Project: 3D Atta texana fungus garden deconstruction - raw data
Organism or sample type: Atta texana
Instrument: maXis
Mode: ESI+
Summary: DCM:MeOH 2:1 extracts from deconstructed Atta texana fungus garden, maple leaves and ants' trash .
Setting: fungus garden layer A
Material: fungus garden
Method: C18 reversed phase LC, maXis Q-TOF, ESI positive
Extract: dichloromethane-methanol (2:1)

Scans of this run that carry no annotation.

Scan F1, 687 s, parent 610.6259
strong (>30%): 310.3088 309.3228 299.3033 282.2789
medium (5-30%): 565.5641 328.3351 327.3353 311.3124 300.3099 284.2862 283.2816 281.2946
weak (<5%): 566.5579

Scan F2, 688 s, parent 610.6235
strong (>30%): 327.3358 310.3096 299.3030 282.2787
medium (5-30%): 565.5698 311.3130 309.3278 300.3065 283.2821 281.2960
weak (<5%): 567.5799 566.5623 328.3379

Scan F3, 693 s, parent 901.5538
strong (>30%): 625.2612 624.2549 623.2487
medium (5-30%): 901.5569 837.0736 626.2686 607.2457 605.2475 593.2438 589.2676 575.2331 570.2529 496.2331 252.1726 225.0377
weak (<5%): 581.2653 546.7466 545.2263 355.0659 311.1482

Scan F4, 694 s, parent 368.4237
strong (>30%): 368.4252
medium (5-30%): 184.1306 143.0829

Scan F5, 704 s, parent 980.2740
strong (>30%): 429.0889 359.0269 356.0699 355.0699 299.0627 239.0950 225.0426 167.0546
medium (5-30%): 581.1056 504.1061 503.1049 431.0892 430.0861 417.0295 416.0405 415.0366 374.0822 373.0743 369.1144 360.0269 357.0649 313.1108 300.0583 295.1042 283.0237 281.0501 240.0957 221.0832

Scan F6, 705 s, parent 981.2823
strong (>30%): 429.0878 359.0277 355.0683 299.0608 239.0940
medium (5-30%): 503.1101 431.0773 430.0930 418.9915 415.0340 374.0719 373.0843 361.0248 360.0274 357.0697 356.0692 341.0121 313.1083 301.0615 300.0651 295.1000 281.0479 240.0887 226.0446 225.0433 169.0521 168.0557 167.0583

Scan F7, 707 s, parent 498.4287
strong (>30%): 498.4323
medium (5-30%): 450.4732 232.1345
weak (<5%): 233.1342 115.9650 109.0652

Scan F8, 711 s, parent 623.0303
strong (>30%): 623.0355 558.0159 540.0065 477.9893 455.9840
medium (5-30%): 541.0090 478.9998 476.9778 476.0067 457.0116 415.9692 414.0529 413.9731 393.9632 353.9488 351.9498 333.9402 331.9543 309.9606 292.9276 291.9473 287.9413 241.9381 229.9216 185.1026 167.0511 167.0165 125.9890

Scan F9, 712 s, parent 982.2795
strong (>30%): 503.1082 429.0875 359.0260 355.0696 299.0623 239.0945 167.0551
medium (5-30%): 505.1110 504.1078 431.0822 430.0890 418.9929 415.0377 373.0786 361.0229 360.0291 357.0703 356.0699 344.9766 301.0608 300.0634 281.0499 240.0989 227.0411 226.0467 225.0436 221.0897 168.0582

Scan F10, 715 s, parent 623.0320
strong (>30%): 623.0294 540.0080
medium (5-30%): 558.0209 556.9674 541.0137 478.9861 477.9859 475.9960 457.9793 455.9888 415.9753 413.9722 411.9947 393.9733 373.9733 370.9608 365.3089 353.9626 351.9635 349.9666 331.9531 309.9531 291.9383 274.9345 247.9341 208.9801 170.9771 107.0895

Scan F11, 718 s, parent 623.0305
strong (>30%): 623.0345 540.0081
medium (5-30%): 602.0416 559.0203 558.0186 541.0093 479.9755 477.9908 475.9927 457.9789 455.9854 415.9716 413.9774 395.9542 394.9749 393.9675 353.9504 351.9549 331.9526 329.9504 289.9391 287.9445 274.9366 225.9907 125.9898
weak (<5%): 372.9376 207.0972 143.9681

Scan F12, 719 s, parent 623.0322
strong (>30%): 623.0312 558.0133 540.0081 475.9913
medium (5-30%): 621.4127 541.0035 477.9829 457.9776 455.9910 435.9871 415.9674 413.9849 393.9705 391.9818 353.9596 351.9671 349.9576 333.9525 331.9524 327.9647 309.9548 292.9239 267.9371 247.9349 186.9662 185.9430 168.0019 122.9920
